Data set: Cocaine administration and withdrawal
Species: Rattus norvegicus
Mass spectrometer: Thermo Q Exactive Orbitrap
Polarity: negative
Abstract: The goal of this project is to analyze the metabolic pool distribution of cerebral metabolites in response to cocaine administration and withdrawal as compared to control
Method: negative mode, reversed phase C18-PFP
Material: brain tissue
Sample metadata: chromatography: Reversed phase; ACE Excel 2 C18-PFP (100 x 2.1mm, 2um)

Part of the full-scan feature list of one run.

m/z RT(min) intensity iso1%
937.9 3.68 1.0e4 69
428.3 3.68 9.0e3 -
243.2 3.68 7.5e3 -
143.1 3.69 1.6e4 -
926.5 3.69 1.5e4 -
669.2 3.69 8.0e3 41
197.1 3.69 7.9e3 -
986.9 3.69 6.2e3 -
405.2 3.70 1.2e4 27
986.5 3.70 8.4e3 68
775.5 3.70 8.0e3 -
946.6 3.70 5.4e3 -
933.6 3.71 1.3e4 -
486.4 3.71 6.3e3 -
201.1 3.71 5.8e3 -
605.0 3.72 6.3e3 -
983.0 3.72 5.9e3 -
726.6 3.73 8.8e3 -
846.4 3.73 5.8e3 -
879.2 3.73 2.4e4 38
932.5 3.73 6.8e3 -
257.2 3.74 4.0e4 13
589.4 3.74 7.7e3 -
283.2 3.74 6.4e3 -
362.1 3.74 6.1e3 -
463.2 3.74 5.9e3 -
997.8 3.75 5.2e4 34
905.3 3.75 1.9e4 31
958.9 3.75 6.4e3 -
241.1 3.76 2.3e4 22
947.6 3.76 1.0e4 -
341.1 3.77 7.1e3 28
687.4 3.78 7.0e3 -
913.3 3.78 5.4e3 -
984.8 3.78 2.4e4 61
872.3 3.78 1.8e4 27
902.3 3.78 1.3e4 54
850.7 3.78 1.3e4 51
924.8 3.78 1.0e4 -
250.7 3.78 5.8e3 -
299.2 3.78 5.5e3 -
974.6 3.79 3.3e4 23
980.3 3.79 3.0e4 78
975.2 3.79 1.4e4 -
872.8 3.79 1.2e4 -
330.1 3.79 7.3e3 -
387.3 3.79 5.4e3 -
995.5 3.80 1.1e4 -
645.8 3.80 6.8e3 -
764.2 3.80 5.6e3 -
991.3 3.81 1.5e4 -
869.5 3.81 1.5e4 58
789.6 3.81 8.8e3 42
589.3 3.81 7.4e3 45
874.4 3.81 6.8e3 -
479.2 3.83 1.4e4 24
228.2 3.83 1.3e4 -
923.7 3.83 7.0e3 -
501.2 3.83 6.3e3 -
281.2 3.84 1.5e4 21
843.7 3.84 1.2e4 27
601.3 3.85 9.0e3 40
249.1 3.85 8.1e3 -
494.3 3.85 7.0e3 -
364.2 3.86 1.1e4 39
363.2 3.86 6.8e3 -
998.5 3.87 1.9e4 -
317.2 3.87 1.2e4 28
809.0 3.87 7.9e3 -
570.4 3.88 1.6e4 39
346.1 3.88 1.3e4 23
477.4 3.88 2.5e4 39
307.2 3.88 7.3e3 -
499.3 3.88 6.4e3 -
513.2 3.89 1.0e4 32
430.3 3.89 6.6e3 -
411.3 3.90 1.1e4 -
945.2 3.90 5.8e3 -
995.1 3.90 5.8e3 -
250.7 3.91 1.4e4 -
596.9 3.92 1.0e4 -
150.0 3.92 6.7e3 -
350.2 3.92 5.5e3 -
796.1 3.92 5.4e3 -
269.1 3.92 2.7e4 19
228.2 3.92 7.6e3 -
373.3 3.92 6.1e3 -
911.9 3.92 5.9e3 -
413.3 3.93 4.3e4 29
483.2 3.93 1.0e4 28
436.2 3.93 6.8e3 -
991.8 3.97 4.5e4 41
265.0 3.97 1.3e4 25
680.0 3.97 5.7e3 -
765.4 3.97 5.5e3 37
274.2 3.98 1.5e4 21
242.2 3.98 1.3e4 -
896.3 3.98 9.0e3 35
250.4 3.99 5.9e3 -
298.2 4.00 7.3e3 -
444.2 4.01 1.1e4 -
557.3 4.01 2.1e4 43
282.1 4.02 7.9e3 -
680.5 4.03 5.6e3 -
313.1 4.04 7.9e3 -
314.2 4.04 5.6e3 -
332.2 4.04 2.7e4 19
791.5 4.04 6.6e3 67
442.3 4.05 9.4e3 -
392.3 4.05 6.5e3 -
253.1 4.07 1.4e4 -
460.6 4.07 6.0e3 -
155.2 4.07 1.6e4 -
377.2 4.07 1.1e4 -
863.4 4.07 5.4e3 -
984.7 4.09 1.2e4 67
410.3 4.09 1.0e4 -
983.4 4.09 5.6e3 -
271.2 4.10 1.4e4 -
614.9 4.10 1.2e4 -
145.0 4.10 1.1e4 -
592.9 4.11 8.1e3 -
399.4 4.11 6.4e3 -
571.2 4.11 6.0e3 -
321.1 4.11 1.3e4 26
557.4 4.11 5.5e3 -
444.3 4.12 3.9e4 32
531.3 4.12 3.8e4 29
274.1 4.12 2.5e4 18
637.2 4.12 8.7e3 64
762.0 4.12 7.4e3 -
793.0 4.12 5.9e3 57
607.2 4.12 5.8e3 -
141.0 4.13 1.3e4 -
442.3 4.13 7.4e3 -
905.4 4.13 6.6e3 -
594.3 4.14 3.3e4 19
296.6 4.14 1.5e4 -
305.2 4.14 1.2e4 12
616.2 4.14 1.1e4 40
294.1 4.14 6.7e3 -
939.1 4.14 6.5e3 50
841.7 4.15 1.1e4 -
974.7 4.15 8.1e3 -
410.3 4.16 2.2e4 25
466.3 4.17 9.8e3 -
253.1 4.17 6.4e3 -
481.0 4.17 5.5e3 -
502.2 4.18 6.4e3 -
455.1 4.18 6.1e3 -
791.5 4.19 2.7e4 -
281.3 4.19 1.4e4 -
589.3 4.19 6.8e3 56
535.4 4.19 5.6e3 -
437.1 4.19 1.1e4 -
250.4 4.19 8.0e3 -
528.5 4.19 7.0e3 -
539.3 4.20 1.1e4 44
471.4 4.21 2.2e4 26
385.0 4.21 2.0e4 27
235.2 4.21 7.0e3 -
493.3 4.21 6.5e3 38
446.3 4.22 3.0e4 30
468.2 4.22 7.4e3 -
356.5 4.22 6.1e3 -
307.3 4.23 8.0e3 -
596.2 4.23 5.9e3 -
436.3 4.24 8.7e3 -
206.9 4.24 6.4e3 -
310.2 4.24 6.4e3 -
414.4 4.25 3.3e4 -
413.3 4.26 1.3e4 -
417.3 4.26 8.4e3 39
281.2 4.28 1.9e4 26
431.2 4.28 8.8e3 -
393.3 4.29 1.8e4 -
434.2 4.29 1.5e4 44
357.2 4.30 6.3e3 37
549.4 4.30 4.3e4 29
274.3 4.30 9.3e3 -
250.3 4.30 7.6e3 -
528.3 4.30 5.5e3 -
347.2 4.31 9.9e3 -
299.2 4.32 1.1e4 -
283.2 4.32 1.0e4 -
471.4 4.32 9.9e3 -
404.3 4.33 5.7e3 -
314.1 4.33 1.2e4 -
487.3 4.33 1.1e4 -
336.1 4.33 5.5e3 -
395.2 4.34 3.3e4 25
410.3 4.34 1.4e4 -
423.3 4.35 2.2e4 36
445.3 4.35 1.2e4 -
414.3 4.35 1.1e4 -
467.3 4.35 8.0e3 -
211.2 4.35 7.0e3 -
745.1 4.36 3.0e4 18
252.1 4.36 1.1e4 -
226.2 4.37 1.6e4 -
